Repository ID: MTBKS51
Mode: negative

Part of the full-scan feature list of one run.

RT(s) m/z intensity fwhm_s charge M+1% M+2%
978 453.342 1.8e1 2 - - -
978 339.195 1.8e1 6 - - -
978 197.858 1.1e1 4 - - -
978 201.854 3.7e1 4 - - -
978 467.313 3.1e1 4 - - -
978 465.325 2.4e1 7 - - -
978 185.855 8.1e0 3 - - -
979 216.849 2.5e1 4 - - -
979 1001.220 1.2e1 5 - - -
979 808.379 9.9e0 4 - - -
979 168.985 6.1e0 11 - - -
979 714.172 1.3e1 6 1 46 -
979 765.610 8.1e0 5 - - -
980 699.479 9.1e0 4 - - -
980 406.258 2.6e1 5 - - -
980 162.836 2.6e1 6 - - -
980 325.174 2.4e1 4 - - -
980 425.095 7.5e0 4 - - -
981 293.174 3.9e1 33 - - -
981 167.869 7.1e0 6 - - -
981 209.833 6.1e0 6 - - -
982 325.179 3.2e1 14 - - -
982 123.898 1.2e1 2 - - -
982 222.836 1.2e1 4 - - -
982 790.201 9.1e0 5 - - -
982 574.428 2.3e1 3 - - -
982 218.821 2.2e1 6 - - -
983 184.859 2.5e1 4 - - -
983 114.929 1.6e1 5 - - -
983 164.838 1.4e1 9 - - -
983 711.505 1.1e1 4 - - -
983 216.854 1.9e1 4 - - -
983 153.873 1.0e1 9 - - -
983 197.851 9.9e0 5 - - -
984 201.850 3.3e1 4 - - -
984 150.888 7.1e0 4 - - -
984 888.662 7.1e0 4 - - -
984 234.816 3.9e1 19 - - -
984 198.860 1.8e1 7 - - -
984 699.466 9.1e0 5 - - -
985 102.930 1.6e1 8 - - -
985 202.854 1.0e1 5 - - -
985 437.327 1.0e1 4 - - -
986 713.173 3.0e1 16 - - -
986 926.212 1.8e1 6 - - -
986 214.856 4.1e0 3 - - -
986 123.902 1.3e1 7 - - -
986 118.925 1.2e1 6 - - -
986 155.863 6.1e0 4 - - -
987 497.324 1.7e1 5 - - -
987 695.516 1.0e1 4 - - -
987 113.923 3.9e1 5 - - -
987 218.817 2.0e1 10 - - -
987 645.546 7.1e0 4 - - -
988 451.333 2.0e1 5 - - -
988 135.892 1.3e1 9 - - -
988 220.814 1.0e1 5 - - -
988 132.990 9.1e0 7 - - -
989 184.862 2.6e1 7 - - -
989 667.497 1.9e1 4 - - -
989 339.203 1.3e1 5 - - -
989 599.377 9.1e0 6 - - -
989 293.179 2.8e1 4 - - -
989 686.488 8.1e0 4 - - -
990 118.904 1.2e1 5 - - -
990 437.340 1.1e1 5 - - -
990 182.980 9.1e0 4 - - -
990 901.655 3.6e1 14 1 53 -
990 696.549 9.1e0 4 - - -
991 485.279 3.3e1 8 - - -
991 160.839 3.1e1 12 - - -
991 611.404 1.0e1 5 - - -
991 613.446 3.3e1 6 - - -
991 509.335 3.1e1 4 - - -
991 120.995 2.6e1 5 - - -
991 481.319 2.5e1 6 - - -
991 926.231 1.8e1 4 - - -
991 236.815 1.7e1 5 - - -
991 714.173 1.4e1 4 - - -
991 1002.219 9.1e0 4 - - -
992 805.613 1.6e1 4 - - -
992 931.646 7.1e0 3 - - -
992 120.992 3.1e1 6 - - -
992 263.157 2.4e1 9 - - -
992 465.329 2.4e1 4 - - -
992 715.491 7.1e0 5 - - -
992 457.303 7.1e0 4 - - -
992 763.584 6.1e0 4 - - -
993 714.163 1.7e1 5 - - -
993 795.570 5.1e0 5 - - -
993 481.329 2.5e1 8 - - -
993 670.465 1.5e1 6 - - -
994 218.823 2.7e1 4 - - -
994 709.505 1.4e1 4 - - -
994 1001.220 9.1e0 3 - - -
994 713.472 3.9e1 4 - - -
994 178.839 1.0e1 8 - - -
995 406.266 2.8e1 10 - - -
995 199.798 1.6e1 4 - - -
995 887.681 1.0e1 3 - - -
996 114.933 1.5e1 14 - - -
996 727.511 1.1e1 5 - - -
996 638.141 6.1e0 4 - - -
996 234.814 3.8e1 3 - - -
996 926.206 2.5e1 11 - - -
996 524.352 1.5e1 4 - - -
996 469.360 6.1e0 6 - - -
998 714.464 2.2e1 10 - - -
998 195.807 2.0e1 4 - - -
998 114.929 1.2e1 8 - - -
998 739.458 6.1e0 4 - - -
999 714.480 2.2e1 6 - - -
999 368.963 7.1e0 6 - - -
999 709.536 1.1e1 3 - - -
999 176.842 4.1e0 4 - - -
1000 135.891 2.1e1 3 - - -
1000 102.933 1.4e1 8 - - -
1000 925.216 3.4e1 11 - - -
1001 903.645 1.7e1 2 - - -
1001 933.658 7.1e0 4 - - -
1001 199.801 1.2e1 5 - - -
1001 1002.218 1.2e1 6 - - -
1002 467.321 3.0e1 7 - - -
1002 686.510 8.1e0 3 - - -
1002 168.982 8.1e0 4 - - -
1002 150.886 6.8e0 5 - - -
1002 715.454 1.0e1 7 - - -
1002 118.923 9.3e0 4 - - -
1002 121.026 6.1e0 6 - - -
1003 691.519 1.8e1 3 - - -
1003 198.861 1.4e1 6 - - -
1003 645.534 1.1e1 5 - - -
1003 202.857 1.0e1 3 - - -
1003 421.234 9.1e0 5 - - -
1004 465.316 2.1e1 3 - - -
1004 201.856 3.1e1 7 - - -
1004 182.983 1.3e1 5 - - -
1004 132.873 5.1e0 4 - - -
1005 805.171 1.2e1 3 - - -
1005 423.318 2.0e1 3 - - -
1005 197.808 1.8e1 8 - - -
1005 684.491 1.5e1 8 - - -
1006 465.326 2.8e1 7 - - -
1006 452.319 2.5e1 4 - - -
1006 655.412 1.4e1 4 - - -
1006 118.927 1.4e1 5 - - -
1006 178.839 9.1e0 11 - - -
1006 339.197 1.7e1 8 - - -
1006 182.986 1.3e1 4 - - -
1006 807.593 9.6e0 4 - - -
1006 299.248 8.1e0 4 - - -
1006 835.598 6.1e0 4 - - -
1007 714.168 1.5e1 2 - - -
1007 681.512 2.7e1 5 - - -
1007 407.264 1.5e1 4 - - -
1007 887.640 1.1e1 5 - - -
1007 483.327 1.0e1 5 - - -
1008 118.893 1.7e1 3 - - -
1008 717.516 1.3e1 3 - - -
1008 168.985 1.1e1 5 - - -
1008 441.248 9.5e0 8 - - -
1008 741.477 7.1e0 5 - - -
1008 437.331 1.8e1 3 - - -
1008 145.927 8.1e0 3 - - -
1009 132.987 1.2e1 8 - - -
1009 541.388 7.9e0 5 - - -
1010 201.852 3.6e1 8 - - -
1010 697.489 2.4e1 7 - - -
1010 486.266 1.1e1 5 - - -
1010 789.535 1.0e1 4 - - -
1010 234.819 3.9e1 9 - - -
1010 383.185 1.3e1 5 - - -
1011 925.212 3.4e1 6 - - -
1011 639.464 3.0e1 6 - - -
1011 118.900 1.7e1 6 - - -
1011 125.928 1.3e1 4 - - -
1011 219.824 1.0e1 5 - - -
1011 700.481 1.0e1 4 - - -
1011 493.361 9.5e0 4 - - -
1011 102.929 9.1e0 10 - - -
1011 135.894 2.6e1 5 - - -
1011 182.984 1.5e1 5 - - -
1011 198.853 1.5e1 5 - - -
1011 613.435 1.1e1 4 - - -
1011 711.529 9.1e0 3 - - -
1012 697.504 3.5e1 4 - - -
1012 452.322 2.7e1 6 - - -
1012 681.526 1.4e1 4 - - -
1012 684.483 1.2e1 4 - - -
1012 485.277 2.6e1 5 - - -
1013 406.258 3.6e1 5 - - -
1013 925.195 3.1e1 6 - - -
1013 125.923 9.1e0 3 - - -
1013 433.304 6.1e0 3 - - -
1013 169.881 5.1e0 4 - - -
1013 264.161 1.1e1 7 - - -
1013 693.503 1.1e1 4 - - -
1013 421.229 5.1e0 6 - - -
1014 339.192 2.0e1 3 - - -
1014 667.504 1.8e1 9 - - -
